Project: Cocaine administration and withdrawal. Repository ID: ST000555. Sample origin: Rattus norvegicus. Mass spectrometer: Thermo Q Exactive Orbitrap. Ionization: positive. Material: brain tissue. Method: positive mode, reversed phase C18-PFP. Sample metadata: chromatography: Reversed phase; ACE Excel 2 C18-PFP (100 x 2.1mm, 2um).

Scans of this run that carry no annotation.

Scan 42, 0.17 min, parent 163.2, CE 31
M/Z | 89.1 | 101.0 | 105.0 | 107.0 | 116.2 | 117.1 | 118.0 | 119.0 | 120.1 | 121.2 | 127.1 | 131.1 | 132.0 | 133.1 | 134.0 | 135.1 | 136.0 | 144.1 | 145.1 | 145.9 | 147.2 | 149.2
Intensity | 315 | 75 | 52 | 999 | 21 | 162 | 79 | 46 | 17 | 46 | 27 | 39 | 208 | 17 | 136 | 75 | 33 | 55 | 236 | 289 | 39 | 17

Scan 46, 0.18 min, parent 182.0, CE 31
M/Z | 105.1 | 121.2 | 123.2 | 133.1 | 134.1 | 135.1 | 136.2 | 137.2 | 138.1 | 139.1 | 140.1 | 149.2 | 150.1 | 153.1 | 154.1 | 161.1 | 162.0 | 163.3 | 164.0 | 165.1
Intensity | 59 | 15 | 24 | 509 | 999 | 435 | 56 | 11 | 18 | 21 | 21 | 16 | 11 | 32 | 48 | 21 | 38 | 166 | 260 | 34

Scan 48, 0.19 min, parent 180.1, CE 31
M/Z | 105.1 | 120.3 | 121.2 | 123.2 | 132.1 | 133.1 | 134.1 | 135.2 | 136.2 | 137.1 | 138.1 | 145.0 | 147.0 | 148.1 | 149.0 | 151.0 | 152.1 | 153.1 | 161.0 | 162.1 | 163.1 | 165.1
Intensity | 51 | 13 | 27 | 27 | 50 | 523 | 634 | 179 | 13 | 36 | 55 | 34 | 39 | 19 | 13 | 149 | 103 | 23 | 162 | 476 | 999 | 15

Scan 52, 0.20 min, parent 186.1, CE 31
M/Z | 77.2 | 95.0 | 100.2 | 104.2 | 110.1 | 111.2 | 120.1 | 123.2 | 126.2 | 138.1 | 139.1 | 140.2 | 143.0 | 149.2 | 150.1 | 151.1 | 157.1 | 158.1 | 167.1 | 168.3 | 169.1 | 170.0
Intensity | 52 | 102 | 31 | 106 | 333 | 63 | 99 | 215 | 43 | 33 | 122 | 53 | 157 | 48 | 26 | 146 | 139 | 36 | 632 | 405 | 999 | 975

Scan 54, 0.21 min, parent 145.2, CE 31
M/Z | 85.1 | 86.1 | 98.2 | 99.1 | 102.0 | 103.1 | 109.2 | 115.3 | 117.1 | 118.2 | 126.2 | 127.1 | 128.1
Intensity | 995 | 68 | 34 | 176 | 44 | 70 | 13 | 14 | 21 | 14 | 49 | 999 | 15

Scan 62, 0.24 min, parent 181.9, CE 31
M/Z | 105.1 | 121.2 | 123.1 | 133.1 | 134.1 | 135.1 | 136.1 | 137.1 | 138.2 | 139.2 | 140.2 | 148.9 | 153.1 | 154.2 | 161.1 | 162.0 | 163.3 | 164.0 | 165.1
Intensity | 24 | 10 | 14 | 488 | 999 | 463 | 61 | 12 | 11 | 25 | 11 | 20 | 39 | 48 | 22 | 35 | 173 | 263 | 35

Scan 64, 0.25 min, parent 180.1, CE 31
M/Z | 105.1 | 119.2 | 121.2 | 123.1 | 132.2 | 133.1 | 134.1 | 135.2 | 137.2 | 138.2 | 145.1 | 147.1 | 148.1 | 149.1 | 150.9 | 152.1 | 153.1 | 161.2 | 162.0 | 163.0 | 164.2 | 165.1
Intensity | 46 | 21 | 15 | 44 | 47 | 507 | 607 | 181 | 35 | 34 | 31 | 30 | 19 | 18 | 170 | 92 | 19 | 178 | 437 | 999 | 17 | 27

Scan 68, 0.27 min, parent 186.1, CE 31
M/Z | 77.2 | 95.1 | 104.1 | 109.5 | 110.1 | 111.1 | 120.1 | 123.2 | 125.0 | 138.1 | 139.1 | 140.1 | 142.9 | 149.2 | 150.3 | 151.2 | 153.1 | 157.1 | 167.1 | 168.3 | 169.0 | 170.1
Intensity | 48 | 108 | 90 | 30 | 304 | 58 | 94 | 166 | 43 | 36 | 139 | 65 | 167 | 68 | 41 | 121 | 36 | 130 | 599 | 301 | 869 | 999

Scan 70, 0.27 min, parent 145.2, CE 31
M/Z | 85.1 | 86.1 | 98.1 | 99.1 | 102.0 | 103.2 | 115.1 | 117.2 | 127.0 | 128.2
Intensity | 969 | 67 | 32 | 182 | 42 | 64 | 11 | 17 | 999 | 15

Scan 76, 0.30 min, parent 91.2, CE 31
M/Z | 72.4 | 73.2 | 74.3 | 91.1
Intensity | 101 | 999 | 31 | 14

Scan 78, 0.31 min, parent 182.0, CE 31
M/Z | 105.1 | 107.1 | 121.2 | 123.1 | 125.1 | 133.1 | 134.2 | 135.1 | 136.1 | 137.2 | 138.1 | 139.2 | 140.2 | 149.1 | 153.1 | 154.1 | 155.2 | 160.9 | 162.1 | 163.2 | 164.0 | 165.1
Intensity | 60 | 11 | 11 | 19 | 11 | 486 | 999 | 422 | 75 | 15 | 14 | 15 | 26 | 13 | 27 | 43 | 16 | 10 | 38 | 142 | 310 | 37

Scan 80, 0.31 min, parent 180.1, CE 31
M/Z | 105.1 | 119.1 | 121.2 | 123.1 | 132.1 | 133.1 | 134.1 | 135.2 | 136.1 | 137.1 | 138.1 | 145.1 | 147.0 | 148.0 | 149.0 | 150.0 | 151.0 | 152.1 | 153.1 | 161.0 | 162.0 | 163.1
Intensity | 52 | 21 | 24 | 35 | 41 | 500 | 533 | 135 | 18 | 23 | 35 | 39 | 49 | 23 | 20 | 18 | 152 | 129 | 19 | 145 | 388 | 999

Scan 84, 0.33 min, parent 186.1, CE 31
M/Z | 77.0 | 95.1 | 104.1 | 110.0 | 111.1 | 120.0 | 123.1 | 125.0 | 138.3 | 139.1 | 140.2 | 143.0 | 149.1 | 150.3 | 151.2 | 153.1 | 157.1 | 158.1 | 167.1 | 168.2 | 169.1 | 170.0
Intensity | 66 | 80 | 107 | 385 | 58 | 125 | 195 | 32 | 38 | 142 | 70 | 193 | 69 | 42 | 121 | 37 | 145 | 56 | 680 | 373 | 925 | 999

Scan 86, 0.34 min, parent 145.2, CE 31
M/Z | 85.1 | 86.1 | 98.2 | 99.1 | 102.0 | 103.2 | 117.1 | 127.1 | 128.1
Intensity | 953 | 63 | 34 | 164 | 40 | 62 | 14 | 999 | 18

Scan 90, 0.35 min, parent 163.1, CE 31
M/Z | 89.1 | 101.0 | 103.1 | 105.1 | 107.1 | 116.1 | 117.1 | 118.1 | 119.0 | 121.1 | 127.0 | 130.0 | 131.1 | 132.0 | 133.1 | 134.0 | 135.1 | 136.2 | 144.2 | 145.1 | 146.0 | 147.0
Intensity | 300 | 75 | 17 | 42 | 999 | 23 | 134 | 60 | 61 | 55 | 26 | 14 | 56 | 282 | 18 | 187 | 66 | 20 | 58 | 191 | 196 | 35

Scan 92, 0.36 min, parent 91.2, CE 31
M/Z | 59.1 | 73.1 | 73.9 | 75.1 | 83.5
Intensity | 15 | 999 | 14 | 21 | 11

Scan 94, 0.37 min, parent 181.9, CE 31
M/Z | 105.1 | 121.2 | 123.2 | 133.2 | 134.1 | 135.1 | 136.1 | 137.0 | 138.2 | 139.1 | 140.2 | 149.0 | 150.1 | 152.5 | 153.3 | 154.1 | 161.0 | 162.0 | 163.2 | 164.1 | 165.2
Intensity | 37 | 17 | 18 | 483 | 999 | 425 | 74 | 13 | 22 | 24 | 26 | 29 | 11 | 13 | 25 | 39 | 20 | 30 | 165 | 197 | 29

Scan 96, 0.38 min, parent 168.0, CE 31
M/Z | 95.2 | 97.1 | 105.1 | 107.2 | 109.1 | 111.2 | 120.2 | 121.1 | 122.1 | 123.1 | 124.1 | 125.2 | 126.2 | 131.2 | 135.0 | 136.1 | 138.2 | 139.1 | 140.1 | 149.1 | 150.1 | 151.2
Intensity | 59 | 32 | 74 | 106 | 60 | 55 | 37 | 359 | 173 | 188 | 56 | 121 | 62 | 40 | 119 | 44 | 38 | 416 | 235 | 736 | 999 | 511

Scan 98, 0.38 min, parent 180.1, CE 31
M/Z | 105.2 | 119.2 | 121.1 | 123.1 | 132.1 | 133.1 | 134.1 | 135.2 | 136.5 | 137.2 | 138.2 | 145.0 | 147.0 | 148.0 | 149.0 | 150.0 | 151.0 | 152.1 | 153.1 | 161.0 | 162.0 | 163.1
Intensity | 43 | 23 | 30 | 44 | 53 | 647 | 829 | 211 | 28 | 25 | 53 | 28 | 34 | 25 | 26 | 21 | 125 | 151 | 39 | 166 | 461 | 999

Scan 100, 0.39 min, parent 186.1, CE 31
M/Z | 77.1 | 95.1 | 104.2 | 109.3 | 110.2 | 111.1 | 120.1 | 123.1 | 125.3 | 138.1 | 139.1 | 140.2 | 143.0 | 149.2 | 151.1 | 153.1 | 157.1 | 158.2 | 167.1 | 168.4 | 169.1 | 170.0
Intensity | 71 | 100 | 105 | 27 | 306 | 37 | 125 | 184 | 27 | 30 | 115 | 28 | 208 | 56 | 145 | 28 | 126 | 48 | 554 | 491 | 728 | 999

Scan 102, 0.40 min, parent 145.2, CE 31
M/Z | 71.1 | 85.1 | 86.2 | 98.1 | 99.1 | 100.1 | 102.0 | 103.2 | 117.1 | 127.0 | 128.1
Intensity | 12 | 999 | 61 | 29 | 147 | 12 | 25 | 56 | 15 | 940 | 18

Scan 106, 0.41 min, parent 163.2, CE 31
M/Z | 89.1 | 101.0 | 103.2 | 105.1 | 107.2 | 116.1 | 117.1 | 118.0 | 119.1 | 121.1 | 127.1 | 130.0 | 131.1 | 132.0 | 133.9 | 135.1 | 136.1 | 144.1 | 145.1 | 146.0 | 147.1 | 150.0
Intensity | 268 | 87 | 19 | 53 | 999 | 17 | 140 | 133 | 56 | 46 | 20 | 30 | 62 | 408 | 292 | 43 | 22 | 46 | 232 | 117 | 35 | 26

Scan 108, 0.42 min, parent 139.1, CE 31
M/Z | 69.1 | 81.1 | 83.1 | 93.1 | 95.2 | 96.2 | 97.2 | 110.0 | 111.1 | 120.2 | 121.1 | 122.1
Intensity | 11 | 38 | 75 | 48 | 81 | 13 | 20 | 19 | 32 | 16 | 999 | 23

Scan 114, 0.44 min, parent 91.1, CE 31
M/Z | 59.2 | 62.2 | 63.0 | 72.4 | 73.2 | 75.2 | 91.1
Intensity | 16 | 11 | 17 | 218 | 999 | 31 | 31

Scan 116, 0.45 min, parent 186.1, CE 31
M/Z | 77.1 | 95.1 | 104.1 | 110.1 | 111.1 | 120.2 | 123.1 | 125.1 | 139.1 | 140.1 | 142.3 | 143.0 | 149.1 | 150.5 | 151.2 | 153.1 | 157.1 | 158.1 | 167.1 | 168.2 | 169.1 | 170.0
Intensity | 49 | 105 | 102 | 444 | 63 | 91 | 170 | 41 | 193 | 69 | 45 | 159 | 65 | 37 | 120 | 42 | 189 | 56 | 815 | 333 | 999 | 893

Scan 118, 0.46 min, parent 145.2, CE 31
M/Z | 85.1 | 86.1 | 98.1 | 99.1 | 102.0 | 103.2 | 117.1 | 127.0 | 128.1
Intensity | 999 | 67 | 21 | 138 | 24 | 60 | 15 | 859 | 13

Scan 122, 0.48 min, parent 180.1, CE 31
M/Z | 105.1 | 119.1 | 121.2 | 123.2 | 132.3 | 133.1 | 134.1 | 135.1 | 136.2 | 137.2 | 138.2 | 144.1 | 145.1 | 146.9 | 148.0 | 151.0 | 152.1 | 153.1 | 160.5 | 161.2 | 162.1 | 163.1
Intensity | 35 | 26 | 16 | 28 | 64 | 439 | 470 | 164 | 20 | 18 | 34 | 18 | 50 | 50 | 30 | 118 | 110 | 16 | 21 | 165 | 267 | 999

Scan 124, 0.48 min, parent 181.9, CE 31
M/Z | 95.2 | 105.1 | 121.2 | 123.2 | 133.1 | 134.1 | 135.1 | 136.2 | 137.1 | 138.1 | 139.1 | 140.2 | 149.0 | 150.1 | 153.2 | 154.2 | 161.0 | 162.0 | 163.2 | 164.0 | 165.0
Intensity | 11 | 41 | 21 | 15 | 506 | 999 | 430 | 66 | 19 | 22 | 12 | 23 | 37 | 12 | 40 | 38 | 24 | 36 | 168 | 145 | 35

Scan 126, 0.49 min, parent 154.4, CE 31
M/Z | 85.2 | 93.2 | 95.2 | 96.2 | 97.1 | 99.2 | 107.1 | 108.2 | 109.2 | 110.2 | 111.2 | 112.2 | 113.1 | 121.4 | 122.2 | 123.1 | 126.1 | 127.2 | 136.0 | 137.2 | 138.1 | 145.7
Intensity | 31 | 185 | 137 | 44 | 49 | 71 | 28 | 154 | 353 | 159 | 58 | 44 | 71 | 73 | 178 | 75 | 160 | 143 | 999 | 813 | 58 | 29

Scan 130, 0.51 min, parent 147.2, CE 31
M/Z | 58.1 | 72.1 | 73.2 | 75.1 | 76.2 | 112.1 | 113.2 | 129.1 | 130.2
Intensity | 29 | 506 | 29 | 264 | 14 | 121 | 17 | 999 | 114
